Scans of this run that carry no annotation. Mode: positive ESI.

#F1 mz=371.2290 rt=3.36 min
117.0328:0.080
145.0280:0.560
146.0319:0.070
149.0595:0.069
177.0544:1.000
178.0580:0.120

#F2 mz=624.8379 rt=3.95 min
393.9710:0.020
475.9932:0.021
477.9882:0.040
540.0062:0.104
558.0163:0.038
622.0281:1.000
623.0316:0.164

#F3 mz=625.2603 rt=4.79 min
393.9705:0.030
455.9868:0.022
475.9948:0.029
477.9892:0.038
540.0063:0.120
541.0079:0.024
558.0148:0.041
622.0291:1.000
623.0319:0.258

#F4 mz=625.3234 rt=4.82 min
145.0500:0.023
393.9703:0.021
455.9860:0.020
475.9950:0.030
477.9891:0.042
540.0056:0.111
541.0085:0.021
558.0162:0.037
622.0294:1.000
623.0317:0.270

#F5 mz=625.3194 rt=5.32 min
393.9709:0.029
455.9884:0.027
475.9938:0.027
477.9894:0.059
540.0062:0.127
541.0075:0.024
558.0159:0.051
622.0286:1.000
623.0319:0.274

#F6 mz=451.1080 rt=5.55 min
84.9590:0.026
109.0282:0.069
116.9868:0.032
117.0330:0.109
140.9877:0.040
145.0289:0.553
146.0313:0.036
149.0124:0.029
149.0583:0.085
153.0080:0.029
158.9963:0.066
169.0498:0.041
177.0075:0.127
177.0545:1.000
178.0561:0.122
189.0078:0.030
195.0155:0.079
201.0025:0.035
205.0421:0.053
219.0187:0.104
225.0039:0.043
243.0175:0.064
251.0218:0.058
261.0275:0.087
269.0369:0.107
287.0440:0.141
288.0498:0.027
293.0337:0.051
353.0513:0.056
377.0517:0.044
395.0654:0.040
437.0685:0.082

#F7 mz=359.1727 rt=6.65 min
98.9754:0.117
109.0287:0.061
112.9902:0.061
119.0185:0.059
120.0268:0.125
128.9863:0.097
131.0032:0.216
147.0310:0.157
149.0130:0.506
156.0358:1.000
158.9978:0.248
161.0087:0.074
165.0412:0.091
167.0241:0.271
170.9981:0.087
177.0071:0.187
182.0351:0.074
189.0049:0.201
191.0290:0.177
203.0266:0.087
207.0171:0.060
209.0315:0.070
217.0415:0.078
219.0175:0.116
228.0565:0.324
233.0358:0.103
237.0632:0.125
251.0435:0.063
261.0273:0.065
278.1435:0.286
293.0547:0.117
311.0684:0.174
319.1930:0.106
337.2027:0.325
338.2071:0.061
359.1727:0.239

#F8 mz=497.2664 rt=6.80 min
81.0717:0.040
93.0707:0.060
107.0863:0.036
109.1015:0.049
119.0838:0.034
120.9646:0.050
127.0384:0.038
135.1180:0.038
145.9980:0.044
184.0718:0.044
195.0018:0.102
210.9705:0.038
228.9764:0.044
335.2598:0.137
337.2735:0.291
338.2795:0.037
377.2663:0.092
417.1662:0.031
439.2259:0.089
455.1863:0.114
457.2323:1.000
458.2375:0.152
473.1980:0.680
474.2045:0.125
475.2000:0.041

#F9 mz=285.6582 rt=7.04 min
104.1072:0.496
112.9919:0.170
118.9232:0.113
124.9995:0.184
130.9975:0.167
136.9320:0.246
139.0310:0.222
149.0119:0.287
154.9413:0.180
162.9481:0.203
172.9521:0.121
180.9586:0.143
184.0750:1.000
190.9651:0.165
198.9675:0.170
216.9761:0.345
228.9743:0.209

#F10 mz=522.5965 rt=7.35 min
104.1075:0.079
124.9994:0.044
184.0743:0.280
270.3161:0.055
337.2768:0.058
522.5988:1.000

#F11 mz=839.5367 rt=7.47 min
184.0703:0.027
227.2016:0.046
228.2033:0.075
577.5200:0.063
839.5328:1.000

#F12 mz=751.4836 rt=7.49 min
184.0728:0.035
227.1979:0.024
228.2064:0.033
577.5204:0.034
751.4819:1.000

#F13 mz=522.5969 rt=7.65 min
104.1079:0.043
184.0722:0.251
185.0754:0.017
270.3170:0.037
522.5983:1.000

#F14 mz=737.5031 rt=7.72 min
565.5182:0.169
566.5271:0.079
599.4916:0.043
735.4477:0.082
737.5032:1.000

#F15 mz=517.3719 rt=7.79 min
184.0725:0.045
283.6498:0.016
517.3723:1.000

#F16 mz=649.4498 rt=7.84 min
649.4515:1.000

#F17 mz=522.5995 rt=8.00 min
184.0737:0.034
270.3158:0.025
271.3128:0.012
522.5986:1.000

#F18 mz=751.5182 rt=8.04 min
133.0872:0.035
184.0720:0.091
247.2084:0.037
577.5255:0.041
751.5187:1.000

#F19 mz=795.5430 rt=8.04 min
133.0865:0.045
184.0722:0.126
247.2059:0.045
657.5872:0.035
793.4978:0.109
795.5468:1.000

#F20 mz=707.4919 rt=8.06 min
291.2331:0.019
707.4926:1.000

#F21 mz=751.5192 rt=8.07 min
184.0740:0.031
247.2031:0.020
577.5194:0.040
751.5189:1.000

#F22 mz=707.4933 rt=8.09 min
644.0098:0.016
707.4936:1.000

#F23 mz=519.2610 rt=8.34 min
184.0737:0.162
251.0485:0.072
270.3172:0.197
307.1080:0.135
308.1127:0.058
363.1745:0.337
364.1773:0.087
419.2403:0.056
519.2621:1.000

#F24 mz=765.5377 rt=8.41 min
184.0753:0.074
765.5356:1.000

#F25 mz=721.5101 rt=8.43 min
577.5259:0.020
578.5272:0.031
603.5353:0.025
625.5123:0.020
721.5102:1.000

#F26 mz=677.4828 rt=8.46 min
577.5178:0.019
677.4825:1.000

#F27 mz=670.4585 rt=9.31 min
575.5068:0.044
667.3962:0.063
668.4043:0.053
670.4587:1.000

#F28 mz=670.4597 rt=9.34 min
575.4940:0.085
576.5111:0.076
667.4002:0.101
668.4124:0.039
670.4595:1.000

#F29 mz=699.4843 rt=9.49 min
83.0868:0.049
265.2509:0.048
339.2865:0.070
599.5040:0.082
600.5001:0.052
601.5198:0.109
602.5193:0.098
603.5350:0.425
604.5435:0.088
699.4761:1.000

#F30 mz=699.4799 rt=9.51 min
117.0888:0.053
120.9706:0.031
155.0106:0.044
265.2489:0.035
337.2729:0.031
339.2902:0.067
577.5217:0.041
599.5060:0.115
600.5128:0.060
601.5206:0.149
602.5245:0.059
603.5341:0.231
604.5411:0.073
699.4795:1.000

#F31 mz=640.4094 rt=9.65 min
617.4017:0.064
617.9329:0.052
618.4037:0.052
640.4109:1.000

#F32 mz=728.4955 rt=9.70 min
175.1353:0.029
628.5253:0.027
629.5536:0.038
728.4962:1.000

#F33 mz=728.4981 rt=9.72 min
389.2585:0.031
447.2919:0.022
629.5546:0.030
728.4968:1.000

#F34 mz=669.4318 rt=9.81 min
575.4983:0.070
646.4310:0.094
646.9177:0.050
667.4051:0.141
667.6032:0.029
669.4301:1.000

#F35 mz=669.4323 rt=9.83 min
575.5044:0.045
646.4193:0.047
646.9288:0.057
667.4029:0.136
669.4291:1.000

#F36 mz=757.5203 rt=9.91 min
125.0012:0.023
184.0738:1.000
185.0782:0.021
195.0029:0.032
755.4578:0.041
757.5197:0.375

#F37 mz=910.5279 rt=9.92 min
184.0738:0.042
289.9851:0.033
303.9889:0.080
305.9815:1.000
306.9832:0.198
307.9836:0.055
522.5947:0.050
605.5638:0.034
907.7829:0.062
908.5229:0.047
908.7712:0.042
910.5267:0.653

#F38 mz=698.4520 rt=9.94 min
337.2797:0.088
384.3275:0.069
599.4963:0.112
600.5174:0.068
601.5096:0.061
602.5317:0.046
603.5338:0.150
604.5344:0.050
675.4407:0.051
675.9484:0.075
698.4522:1.000

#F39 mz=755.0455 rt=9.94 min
184.0751:1.000
185.0803:0.037
195.0006:0.103
505.3378:0.046

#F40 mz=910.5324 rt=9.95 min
104.1081:0.050
184.0722:0.026
289.9866:0.037
303.9889:0.048
305.9813:1.000
306.9816:0.166
307.9845:0.052
504.3443:0.023
522.5980:0.044
599.5049:0.025
605.5625:0.059
606.5667:0.025
907.7780:0.054
908.5336:0.038
908.7763:0.048
910.5273:0.530

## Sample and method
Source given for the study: food metagenome
Mass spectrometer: maXis
Preparation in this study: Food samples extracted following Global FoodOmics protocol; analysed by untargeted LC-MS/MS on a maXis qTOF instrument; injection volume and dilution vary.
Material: baby corn
Title: GFOP - subsets - Qemistree
Tags: food, global foodomics
